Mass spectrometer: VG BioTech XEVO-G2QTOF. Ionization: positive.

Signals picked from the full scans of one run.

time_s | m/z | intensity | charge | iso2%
274 | 630.268 | 5.0e2 | 1 | -
275 | 652.234 | 1.2e3 | - | -
275 | 606.258 | 1.2e3 | - | -
275 | 287.056 | 5.1e2 | - | -
275 | 159.065 | 4.8e2 | - | -
275 | 834.290 | 1.4e3 | - | -
275 | 251.141 | 6.6e2 | - | -
275 | 535.110 | 1.4e3 | - | -
275 | 745.222 | 4.7e2 | - | -
275 | 545.203 | 1.5e3 | - | -
275 | 664.214 | 9.2e2 | - | -
275 | 637.263 | 5.5e2 | - | -
275 | 652.220 | 9.1e2 | - | -
275 | 677.264 | 4.6e2 | - | -
275 | 265.179 | 9.5e2 | - | -
275 | 660.242 | 7.2e2 | - | -
275 | 251.136 | 5.1e2 | - | -
275 | 637.246 | 4.6e2 | - | -
276 | 207.064 | 6.2e2 | - | -
276 | 835.287 | 8.6e2 | 1 | -
276 | 706.235 | 7.5e2 | - | -
276 | 602.252 | 6.1e2 | - | -
276 | 646.277 | 5.9e2 | - | -
276 | 679.248 | 7.8e2 | 1 | -
276 | 201.164 | 5.3e2 | - | -
277 | 812.276 | 6.0e2 | 1 | -
277 | 647.269 | 4.7e2 | - | -
277 | 111.020 | 5.2e2 | - | -
277 | 677.241 | 5.0e2 | - | -
277 | 314.139 | 4.9e2 | - | -
277 | 233.154 | 4.5e2 | - | -
277 | 158.961 | 8.7e2 | - | -
277 | 643.253 | 5.9e2 | - | -
277 | 646.270 | 1.0e3 | - | -
277 | 588.260 | 6.6e2 | - | -
277 | 611.142 | 5.4e2 | - | -
277 | 643.240 | 5.7e2 | - | -
277 | 219.174 | 6.6e2 | - | -
277 | 660.262 | 5.8e2 | - | -
277 | 620.249 | 5.6e2 | - | -
277 | 656.360 | 5.3e2 | - | -
277 | 467.245 | 4.8e2 | - | -
278 | 629.153 | 9.1e2 | - | -
278 | 665.381 | 8.0e2 | - | -
278 | 201.160 | 5.1e2 | - | -
278 | 620.257 | 8.1e2 | - | -
278 | 629.159 | 7.7e2 | - | -
278 | 423.114 | 5.1e2 | - | -
278 | 423.105 | 6.5e2 | - | -
278 | 119.085 | 1.1e3 | - | -
278 | 679.239 | 7.4e2 | - | -
278 | 662.248 | 6.0e2 | - | -
279 | 465.184 | 8.0e2 | - | -
279 | 209.157 | 5.4e2 | - | -
279 | 185.154 | 6.3e2 | - | -
279 | 665.403 | 4.6e2 | - | -
279 | 1016.370 | 8.3e2 | 1 | 34
279 | 1292.527 | 5.3e2 | - | -
279 | 646.259 | 4.9e2 | - | -
279 | 605.259 | 1.5e3 | 1 | -
279 | 233.190 | 5.9e2 | - | -
279 | 679.248 | 5.0e2 | - | -
279 | 661.251 | 5.5e2 | - | -
280 | 1016.356 | 9.2e2 | - | -
280 | 509.181 | 1.6e3 | 1 | -
280 | 606.253 | 5.5e2 | - | -
280 | 1263.423 | 4.5e2 | 1 | -
280 | 652.228 | 9.9e2 | - | -
280 | 662.257 | 1.5e3 | - | -
280 | 779.263 | 7.9e2 | - | -
280 | 119.083 | 5.2e2 | - | -
280 | 591.281 | 4.5e2 | - | -
280 | 678.260 | 4.6e2 | - | -
281 | 590.276 | 1.3e3 | - | -
281 | 605.261 | 1.1e3 | - | -
281 | 1274.373 | 7.6e2 | 1 | -
281 | 678.239 | 8.1e2 | - | -
281 | 661.240 | 7.1e2 | - | -
281 | 663.230 | 6.3e2 | - | -
281 | 510.185 | 5.2e2 | - | -
281 | 779.276 | 8.3e2 | - | -
281 | 1274.395 | 5.4e2 | - | -
281 | 664.207 | 1.5e3 | - | -
281 | 665.220 | 5.2e2 | - | -
282 | 661.254 | 9.6e2 | - | -
282 | 674.230 | 7.3e2 | - | -
282 | 511.202 | 5.6e2 | - | -
282 | 779.268 | 5.4e2 | - | -
282 | 207.068 | 4.6e2 | - | -
282 | 787.318 | 1.5e3 | - | -
282 | 626.162 | 6.6e2 | - | -
282 | 563.204 | 5.5e2 | - | -
283 | 665.206 | 5.0e2 | - | -
283 | 630.274 | 1.1e3 | - | -
283 | 642.234 | 6.8e2 | - | -
283 | 649.294 | 4.6e2 | - | -
283 | 265.178 | 4.6e2 | - | -
283 | 1207.376 | 4.5e2 | - | -
283 | 663.249 | 1.2e3 | - | -
283 | 692.247 | 8.3e2 | - | -
283 | 539.344 | 1.2e3 | - | -
283 | 175.148 | 7.3e2 | - | -
283 | 377.296 | 5.3e2 | - | -
283 | 563.214 | 6.8e2 | 1 | -
283 | 201.163 | 5.6e2 | - | -
283 | 788.316 | 7.4e2 | - | -
283 | 565.226 | 5.5e2 | - | -
283 | 627.171 | 7.8e2 | - | -
283 | 636.246 | 7.7e2 | - | -
283 | 330.136 | 5.3e2 | - | -
283 | 765.296 | 4.8e2 | - | -
283 | 631.274 | 5.2e2 | - | -
284 | 528.203 | 8.0e2 | - | -
284 | 247.167 | 6.1e2 | - | -
284 | 649.284 | 5.5e2 | - | -
284 | 646.173 | 4.6e2 | - | -
284 | 692.238 | 9.4e2 | - | -
284 | 427.231 | 6.5e2 | - | -
284 | 439.205 | 5.8e2 | - | -
284 | 529.206 | 5.4e2 | - | -
284 | 219.172 | 5.1e2 | - | -
284 | 646.186 | 4.8e2 | - | -
284 | 661.243 | 7.0e2 | - | -
284 | 651.240 | 5.8e2 | - | -
284 | 627.158 | 5.3e2 | - | -
284 | 235.171 | 4.6e2 | - | -
284 | 899.300 | 4.5e2 | - | -
284 | 511.193 | 5.4e2 | - | -
284 | 563.203 | 4.6e2 | - | -
284 | 509.180 | 1.2e3 | - | -
284 | 509.184 | 1.5e3 | - | -
284 | 609.165 | 8.0e2 | - | -
284 | 627.171 | 6.5e2 | 1 | -
284 | 192.145 | 5.2e2 | - | -
284 | 621.260 | 1.0e3 | 1 | -
284 | 664.191 | 8.5e2 | - | -
284 | 207.066 | 5.1e2 | - | -
285 | 219.175 | 5.4e2 | - | -
285 | 510.179 | 4.9e2 | - | -
285 | 707.238 | 4.7e2 | - | -
285 | 651.226 | 4.6e2 | - | -
285 | 201.163 | 6.6e2 | - | -
285 | 163.038 | 6.3e2 | - | -
285 | 502.265 | 5.9e2 | - | -
285 | 602.246 | 1.5e3 | - | -
285 | 634.229 | 1.3e3 | - | -
285 | 788.301 | 8.0e2 | 1 | -
285 | 499.246 | 5.3e2 | - | -
285 | 133.101 | 9.6e2 | - | -
285 | 545.205 | 7.4e2 | - | -
285 | 706.252 | 5.7e2 | - | -
285 | 631.193 | 1.0e3 | - | -
286 | 449.111 | 8.1e2 | - | -
286 | 1290.355 | 5.5e2 | - | -
286 | 604.249 | 4.7e2 | - | -
286 | 621.257 | 9.4e2 | - | -
286 | 1104.388 | 7.2e2 | - | -
286 | 690.233 | 4.9e2 | - | -
286 | 738.349 | 6.1e2 | - | -
286 | 217.159 | 7.0e2 | - | -
286 | 805.309 | 6.7e2 | - | -
286 | 818.284 | 1.4e3 | - | -
286 | 706.237 | 7.7e2 | - | -
286 | 457.211 | 5.0e2 | - | -
287 | 1105.395 | 6.7e2 | 1 | 36
287 | 1064.438 | 5.0e2 | 1 | -
287 | 1074.431 | 7.9e2 | - | -
287 | 664.262 | 4.7e2 | - | -
287 | 1176.464 | 4.7e2 | - | -
287 | 1293.384 | 4.7e2 | - | -
287 | 606.276 | 5.5e2 | - | -
287 | 749.292 | 4.6e2 | - | -
287 | 570.241 | 4.6e2 | - | -
287 | 636.231 | 4.9e2 | - | -
287 | 749.300 | 7.3e2 | - | -
287 | 1105.434 | 5.4e2 | - | -
287 | 1064.456 | 5.1e2 | - | -
287 | 763.267 | 4.6e2 | - | -
288 | 779.269 | 1.1e3 | - | -
288 | 819.278 | 4.7e2 | - | -
288 | 588.267 | 4.6e2 | - | -
288 | 1293.410 | 5.7e2 | - | -
288 | 1339.410 | 8.8e2 | - | -
288 | 527.185 | 8.5e2 | 1 | -
288 | 604.258 | 6.4e2 | - | -
288 | 1298.452 | 5.5e2 | - | -
288 | 777.257 | 1.3e3 | - | -
288 | 835.287 | 1.1e3 | - | -
288 | 665.257 | 4.6e2 | - | -
288 | 509.177 | 9.3e2 | - | -
288 | 1186.538 | 4.7e2 | - | -
289 | 632.213 | 1.5e3 | - | -
289 | 763.259 | 8.9e2 | 1 | -
289 | 777.247 | 8.7e2 | - | -
289 | 1340.463 | 5.1e2 | - | -
289 | 1230.425 | 1.1e3 | 1 | -
289 | 1231.448 | 6.2e2 | - | -
289 | 467.243 | 7.4e2 | - | -
289 | 643.249 | 6.2e2 | - | -
289 | 576.261 | 6.1e2 | - | -
289 | 665.246 | 5.4e2 | - | -
289 | 693.234 | 1.0e3 | - | -
289 | 519.204 | 7.1e2 | - | -
289 | 1340.429 | 9.4e2 | 1 | -
289 | 467.247 | 6.5e2 | - | -
289 | 251.139 | 6.0e2 | - | -
289 | 673.231 | 7.1e2 | - | -
289 | 620.251 | 6.8e2 | - | -
289 | 457.205 | 5.0e2 | - | -
289 | 630.189 | 7.1e2 | - | -
289 | 449.234 | 5.2e2 | - | -
289 | 1230.441 | 5.1e2 | - | -
290 | 1379.443 | 8.1e2 | - | -
290 | 652.228 | 4.6e2 | - | -
290 | 810.339 | 7.4e2 | - | -
290 | 805.322 | 6.3e2 | 1 | -
290 | 467.241 | 7.9e2 | - | -
290 | 1340.440 | 5.1e2 | - | -
290 | 673.216 | 1.2e3 | - | -
290 | 1379.423 | 7.0e2 | 1 | 27
290 | 708.293 | 9.0e2 | 1 | -
290 | 163.038 | 5.3e2 | - | -
291 | 836.272 | 6.8e2 | - | -
291 | 1338.472 | 4.7e2 | - | -
291 | 158.960 | 6.7e2 | - | -
291 | 483.215 | 7.4e2 | - | -
291 | 562.409 | 1.4e3 | 1 | -
291 | 630.185 | 7.3e2 | - | -
291 | 693.233 | 8.1e2 | - | -
291 | 808.328 | 7.0e2 | 1 | -
291 | 778.245 | 1.3e3 | - | -
291 | 672.228 | 9.9e2 | - | -
291 | 787.315 | 8.8e2 | - | -
291 | 1339.397 | 5.9e2 | - | -
292 | 678.242 | 1.1e3 | 1 | -
292 | 449.104 | 7.0e2 | - | -
292 | 672.195 | 6.8e2 | - | -
292 | 661.245 | 6.2e2 | - | -
292 | 787.298 | 9.1e2 | - | -
292 | 835.284 | 5.1e2 | - | -
292 | 1354.485 | 5.0e2 | - | -
292 | 483.223 | 4.9e2 | - | -
292 | 602.253 | 4.7e2 | - | -
292 | 632.203 | 1.1e3 | - | -
292 | 761.247 | 8.8e2 | - | -
292 | 527.184 | 1.3e3 | - | -
292 | 808.313 | 5.3e2 | - | -
292 | 707.294 | 1.0e3 | - | -
292 | 1105.395 | 9.0e2 | - | -
292 | 528.191 | 7.1e2 | 1 | -
292 | 636.322 | 6.8e2 | - | -
292 | 1286.897 | 4.9e2 | - | -
292 | 1286.412 | 8.8e2 | 1 | -
292 | 1339.447 | 6.6e2 | - | -
292 | 636.309 | 5.2e2 | - | -
293 | 527.192 | 1.3e3 | - | -
293 | 780.257 | 9.6e2 | - | -
293 | 761.267 | 7.0e2 | - | -
293 | 632.191 | 5.6e2 | 1 | -
293 | 1340.432 | 5.0e2 | - | -
293 | 483.207 | 1.3e3 | - | -
293 | 1285.397 | 1.2e3 | 2 | -
293 | 609.162 | 9.3e2 | - | -
293 | 122.026 | 5.9e2 | - | -
293 | 1298.408 | 4.5e2 | - | -
293 | 1297.439 | 7.3e2 | - | -
293 | 1209.362 | 6.7e2 | 1 | -
293 | 1208.365 | 1.1e3 | 1 | 31
293 | 1058.420 | 7.5e2 | 1 | -
293 | 509.187 | 4.7e2 | - | -
293 | 527.198 | 1.4e3 | - | -
293 | 1276.375 | 6.3e2 | - | -
293 | 509.173 | 4.8e2 | - | -
293 | 1188.536 | 6.3e2 | - | -
293 | 1286.401 | 6.1e2 | 1 | -
293 | 1274.383 | 1.4e3 | 1 | 38
293 | 501.213 | 9.8e2 | 1 | -
293 | 1114.449 | 6.3e2 | 1 | 27
293 | 1298.432 | 5.0e2 | - | -
293 | 1337.447 | 6.7e2 | - | -
294 | 1275.370 | 1.1e3 | - | -
294 | 1187.540 | 1.1e3 | - | -
294 | 1296.470 | 6.4e2 | - | -
294 | 207.064 | 1.2e3 | - | -
294 | 483.202 | 1.1e3 | - | -
294 | 1107.433 | 8.3e2 | - | -
294 | 449.111 | 5.5e2 | - | -
294 | 251.142 | 5.4e2 | - | -
294 | 1188.556 | 5.3e2 | - | -
294 | 509.183 | 5.3e2 | 1 | -
294 | 207.066 | 9.2e2 | 1 | -
294 | 305.246 | 6.9e2 | - | -
294 | 502.251 | 4.7e2 | - | -
294 | 662.257 | 8.7e2 | - | -
294 | 663.239 | 5.9e2 | - | -
295 | 656.180 | 8.6e2 | - | -
295 | 377.291 | 7.5e2 | - | -
295 | 527.180 | 4.9e2 | - | -
295 | 1187.569 | 4.9e2 | - | -
295 | 1295.469 | 4.8e2 | - | -
295 | 609.181 | 6.6e2 | - | -
295 | 539.343 | 6.1e2 | - | -
295 | 656.169 | 9.2e2 | - | -
295 | 549.119 | 8.7e2 | - | -
295 | 323.258 | 1.2e3 | - | -
295 | 503.269 | 7.0e2 | - | -
295 | 459.221 | 5.0e2 | - | -
295 | 357.267 | 4.9e2 | - | -
295 | 609.168 | 6.2e2 | - | -
295 | 691.231 | 4.5e2 | - | -
295 | 137.096 | 1.5e3 | 1 | -
295 | 403.167 | 7.1e2 | - | -
295 | 321.238 | 7.0e2 | - | -
295 | 403.175 | 1.3e3 | - | -
295 | 422.190 | 1.2e3 | - | -
295 | 549.126 | 1.2e3 | - | -
295 | 210.155 | 5.9e2 | - | -
295 | 251.134 | 5.2e2 | - | -
295 | 459.206 | 5.2e2 | - | -
296 | 535.363 | 5.8e2 | 1 | -
296 | 265.179 | 5.6e2 | - | -
296 | 231.051 | 5.4e2 | - | -
296 | 449.107 | 5.2e2 | - | -
296 | 339.253 | 9.8e2 | - | -
296 | 619.251 | 7.1e2 | - | -
296 | 337.165 | 5.4e2 | - | -
296 | 656.185 | 5.3e2 | - | -
296 | 779.265 | 8.6e2 | - | -
296 | 913.410 | 6.5e2 | 1 | -
296 | 1106.437 | 5.3e2 | - | -
296 | 321.243 | 9.8e2 | - | -
296 | 323.263 | 5.2e2 | - | -
296 | 509.176 | 5.1e2 | - | -
296 | 519.184 | 1.5e3 | - | -
296 | 441.202 | 6.3e2 | - | -
296 | 207.140 | 5.5e2 | - | -
296 | 499.254 | 5.2e2 | - | -
296 | 834.299 | 6.4e2 | - | -
296 | 149.133 | 5.8e2 | - | -
296 | 139.112 | 4.9e2 | - | -
296 | 325.113 | 7.4e2 | - | -
296 | 662.258 | 7.1e2 | - | -
297 | 157.122 | 8.0e2 | - | -
297 | 301.166 | 4.6e2 | - | -
297 | 503.259 | 5.5e2 | - | -
297 | 163.149 | 4.6e2 | - | -
297 | 357.263 | 5.4e2 | - | -
297 | 145.050 | 4.6e2 | - | -
297 | 158.961 | 6.8e2 | - | -
297 | 498.255 | 1.3e3 | - | -
297 | 527.183 | 5.1e2 | - | -
297 | 314.139 | 1.4e3 | 1 | -
297 | 678.236 | 5.8e2 | 1 | -
298 | 650.222 | 1.0e3 | - | -
298 | 662.232 | 6.9e2 | - | -
298 | 207.137 | 4.6e2 | - | -
298 | 111.020 | 6.2e2 | - | -
298 | 662.247 | 7.0e2 | - | -
298 | 836.273 | 5.3e2 | - | -
298 | 678.260 | 1.5e3 | - | -
298 | 622.271 | 7.9e2 | - | -
298 | 632.287 | 5.4e2 | 1 | -
298 | 502.270 | 4.6e2 | - | -
299 | 622.260 | 7.5e2 | - | -
299 | 177.053 | 4.7e2 | - | -
299 | 207.063 | 4.6e2 | - | -
299 | 411.238 | 7.0e2 | 1 | -
299 | 690.226 | 6.7e2 | - | -
299 | 193.159 | 4.9e2 | - | -
299 | 660.253 | 4.8e2 | - | -
299 | 314.140 | 1.0e3 | - | -
299 | 449.103 | 7.0e2 | - | -
299 | 459.227 | 9.0e2 | - | -
299 | 545.209 | 1.2e3 | - | -
299 | 678.239 | 5.6e2 | - | -
299 | 201.166 | 5.1e2 | - | -
300 | 211.170 | 1.6e3 | - | -
300 | 628.168 | 4.5e2 | - | -
300 | 481.181 | 4.9e2 | - | -
300 | 662.237 | 5.9e2 | - | -
300 | 546.192 | 4.9e2 | - | -
301 | 1151.357 | 8.7e2 | 1 | -
301 | 610.165 | 6.4e2 | - | -
301 | 1169.378 | 7.1e2 | - | -
301 | 163.039 | 6.2e2 | - | -
301 | 1170.362 | 6.0e2 | - | -
301 | 1170.335 | 5.5e2 | - | -
301 | 649.218 | 4.8e2 | - | -
301 | 207.065 | 4.8e2 | - | -
301 | 648.180 | 7.9e2 | - | -
301 | 1152.329 | 7.8e2 | - | -
301 | 492.173 | 5.3e2 | - | -
301 | 1250.309 | 1.5e3 | - | -
301 | 1170.379 | 5.5e2 | - | -
301 | 249.148 | 7.2e2 | - | -
301 | 323.255 | 7.2e2 | - | -
301 | 1171.366 | 4.8e2 | - | -
302 | 1171.347 | 5.2e2 | - | -
302 | 219.174 | 1.5e3 | - | -
302 | 589.140 | 8.8e2 | - | -
